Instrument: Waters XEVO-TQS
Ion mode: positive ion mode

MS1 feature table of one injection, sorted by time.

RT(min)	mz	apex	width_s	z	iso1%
9.19	230.506	6.6e5	60	-	-
9.19	514.319	5.6e5	19	-	-
9.19	430.084	5.3e5	89	-	-
9.19	422.531	5.0e5	32	-	-
9.19	457.095	3.2e5	22	-	-
9.19	395.519	3.2e5	19	-	-
9.25	166.818	1.3e6	35	-	-
9.25	359.163	7.5e5	51	-	-
9.25	514.383	7.0e5	47	-	-
9.30	395.199	1.5e6	44	-	-
9.30	119.772	1.3e6	32	-	-
9.30	429.956	1.0e6	28	-	-
9.30	148.639	1.0e6	25	-	-
9.30	430.020	9.6e5	57	-	-
9.30	385.598	6.8e5	19	-	-
9.30	408.833	6.6e5	51	-	-
9.30	422.851	5.8e5	44	-	-
9.35	148.895	1.8e6	25	-	-
9.35	166.946	1.2e6	22	-	-
9.35	429.764	1.0e6	63	-	-
9.35	514.895	8.0e5	13	-	-
9.35	564.309	6.0e5	32	-	-
9.35	527.824	5.5e5	38	-	-
9.40	465.800	9.0e5	51	-	-
9.40	191.205	8.1e5	32	-	-
9.40	465.608	7.5e5	35	-	-
9.40	190.629	5.6e5	54	-	-
9.40	466.824	4.3e5	25	-	-
9.46	506.190	8.7e5	28	-	-
9.46	358.650	8.6e5	38	-	-
9.46	149.215	8.3e5	41	-	-
9.46	422.723	7.7e5	28	-	-
9.46	370.172	6.2e5	32	-	-
9.46	140.190	5.3e5	28	-	-
9.46	407.553	4.4e5	25	-	-
9.51	358.778	9.8e5	28	-	-
9.51	278.832	7.8e5	51	-	-
9.51	429.700	7.6e5	32	-	-
9.51	430.980	5.8e5	19	-	-
9.51	278.704	5.7e5	28	-	-
9.51	473.737	4.5e5	19	-	-
9.56	422.211	1.6e6	47	-	-
9.56	359.227	1.1e6	35	-	-
9.56	278.768	9.8e5	35	-	-
9.56	500.813	7.6e5	44	-	-
9.56	190.757	7.4e5	22	-	-
9.56	268.655	6.9e5	25	-	-
9.56	432.644	6.5e5	41	-	-
9.62	231.082	1.9e6	51	-	-
9.62	230.570	1.4e6	13	-	-
9.62	148.703	1.2e6	57	-	-
9.62	467.208	7.4e5	25	-	-
9.62	434.628	3.3e5	32	-	-
9.62	318.901	3.2e5	54	-	-
9.67	117.595	1.4e6	60	-	-
9.67	148.767	1.0e6	54	-	-
9.67	167.010	1.0e6	44	-	-
9.67	166.562	7.0e5	44	-	-
9.67	120.092	6.4e5	47	-	-
9.67	430.276	5.4e5	22	-	-
9.67	429.828	4.9e5	28	-	-
9.72	466.248	1.4e6	44	-	-
9.72	370.044	1.2e6	22	-	-
9.72	492.684	7.2e5	54	-	-
9.72	621.789	5.9e5	25	-	-
9.72	537.810	4.5e5	38	-	-
9.72	507.470	4.3e5	32	-	-
9.77	148.511	1.1e6	32	-	-
9.77	396.287	9.4e5	35	-	-
9.77	166.626	9.0e5	32	-	-
9.77	358.906	9.0e5	51	-	-
9.77	505.805	9.0e5	28	-	-
9.77	278.640	5.9e5	44	-	-
9.77	161.953	3.6e5	16	-	-
9.83	422.403	1.9e6	19	-	-
9.83	230.954	1.7e6	28	-	-
9.83	229.098	1.6e6	16	-	-
9.83	422.147	1.5e6	22	-	-
9.83	432.388	7.6e5	32	-	-
9.83	466.376	6.4e5	35	-	-
9.83	514.383	6.3e5	35	-	-
9.83	466.312	6.0e5	196	-	-
9.83	262.766	4.9e5	19	-	-
9.83	450.886	4.7e5	25	-	-
9.88	231.146	1.5e6	16	-	-
9.88	468.617	5.9e5	25	-	-
9.88	396.159	4.6e5	32	-	-
9.93	230.890	1.5e6	44	-	-
9.93	422.915	9.2e5	32	-	-
9.93	422.595	5.1e5	38	-	-
9.93	408.001	3.8e5	28	-	-
9.93	437.125	3.2e5	47	-	-
9.98	490.059	9.8e5	22	-	-
9.98	167.138	8.3e5	149	-	-
9.98	278.576	5.6e5	19	-	-
9.98	166.498	4.4e5	25	-	-
10.04	394.751	1.5e6	13	-	-
10.04	119.708	9.5e5	25	-	-
10.04	465.864	9.2e5	32	-	-
10.04	527.888	7.7e5	32	-	-
10.04	501.389	7.6e5	38	-	-
10.04	492.556	4.5e5	44	-	-
10.09	118.363	2.3e6	16	-	-
10.09	358.971	1.5e6	22	-	-
10.09	507.342	7.7e5	25	-	-
10.09	500.877	6.9e5	51	-	-
10.09	278.704	4.1e5	25	-	-
10.14	465.928	7.2e5	44	-	-
10.14	119.643	6.4e5	66	-	-
10.14	139.998	6.3e5	38	-	-
10.14	385.854	5.8e5	28	-	-
10.14	119.579	4.8e5	32	-	-
10.14	191.141	4.3e5	22	-	-
10.14	438.725	3.2e5	28	-	-
10.20	118.427	8.1e5	44	-	-
10.20	119.964	7.7e5	22	-	-
10.20	501.133	7.1e5	16	-	-
10.20	120.156	6.6e5	60	-	-
10.20	395.647	5.0e5	51	-	-
10.20	514.575	4.3e5	13	-	-
10.25	466.120	1.3e6	13	-	-
10.25	430.276	9.9e5	22	-	-
10.25	492.684	9.0e5	25	-	-
10.25	429.828	6.6e5	16	-	-
10.25	436.869	6.1e5	19	-	-
10.25	493.260	4.5e5	38	-	-
10.30	166.882	1.5e6	13	-	-
10.30	432.900	9.5e5	22	-	-
10.30	140.190	6.5e5	19	-	-
10.30	514.639	6.2e5	51	-	-
10.30	422.659	5.5e5	19	-	-
10.30	336.888	5.4e5	32	-	-
10.30	448.646	4.5e5	25	-	-
10.35	395.135	1.9e6	104	-	-
10.35	230.762	1.4e6	25	-	-
10.35	395.071	1.4e6	89	-	-
10.35	422.275	1.3e6	51	-	-
10.35	191.077	6.3e5	73	-	-
10.35	139.678	6.0e5	32	-	-
10.35	406.849	5.1e5	22	-	-
10.35	456.775	4.9e5	44	-	-
10.35	269.039	3.8e5	28	-	-
10.41	231.018	1.3e6	54	-	-
10.41	421.507	8.9e5	92	-	-
10.41	358.522	7.5e5	28	-	-
10.41	465.800	7.2e5	47	-	-
10.41	456.711	5.7e5	22	-	-
10.41	432.708	5.2e5	25	-	-
10.41	507.406	3.3e5	54	-	-
10.46	508.046	9.5e5	66	-	-
10.46	422.723	6.8e5	41	-	-
10.46	500.621	5.3e5	44	-	-
10.46	507.086	5.2e5	25	-	-
10.46	191.269	5.0e5	38	-	-
10.46	120.220	4.4e5	57	-	-
10.51	395.327	1.3e6	35	-	-
10.51	492.876	1.2e6	13	-	-
10.51	429.700	6.0e5	47	-	-
10.51	278.640	5.5e5	70	-	-
10.51	279.088	4.2e5	38	-	-
10.51	507.854	4.0e5	41	-	-
10.56	506.254	7.6e5	35	-	-
10.56	456.967	6.4e5	35	-	-
10.56	429.892	5.9e5	57	-	-
10.62	394.815	1.5e6	89	-	-
10.62	489.995	1.0e6	19	-	-
10.62	422.787	6.0e5	19	-	-
10.62	278.960	4.6e5	28	-	-
10.62	493.388	4.0e5	51	-	-
10.67	394.751	2.3e6	35	-	-
10.67	230.826	1.8e6	35	-	-
10.67	466.376	1.3e6	25	-	-
10.67	190.693	7.0e5	57	-	-
10.67	139.806	6.1e5	63	-	-
10.67	395.711	5.2e5	60	-	-
10.67	358.714	4.6e5	13	-	-
10.72	148.895	1.1e6	38	-	-
10.72	139.614	1.1e6	22	-	-
10.72	119.708	8.6e5	25	-	-
10.72	598.938	6.0e5	28	-	-
10.72	380.925	5.3e5	25	-	-
10.72	434.884	4.9e5	25	-	-
10.72	119.067	4.8e5	25	-	-
10.78	430.084	1.3e6	16	-	-
10.78	507.598	1.2e6	32	-	-
10.78	501.197	1.1e6	22	-	-
10.78	268.847	6.9e5	38	-	-
10.78	507.982	6.8e5	57	-	-
10.78	430.148	6.4e5	82	-	-
10.78	386.046	6.3e5	22	-	-
10.78	493.324	6.1e5	82	-	-
10.78	120.156	4.2e5	16	-	-
10.83	395.007	1.3e6	22	-	-
10.83	279.152	5.9e5	32	-	-
10.83	423.043	5.5e5	22	-	-
10.83	515.087	5.5e5	19	-	-
10.83	190.629	5.3e5	22	-	-
10.83	167.266	4.6e5	44	-	-
10.83	433.284	4.5e5	25	-	-
10.83	514.575	4.3e5	22	-	-
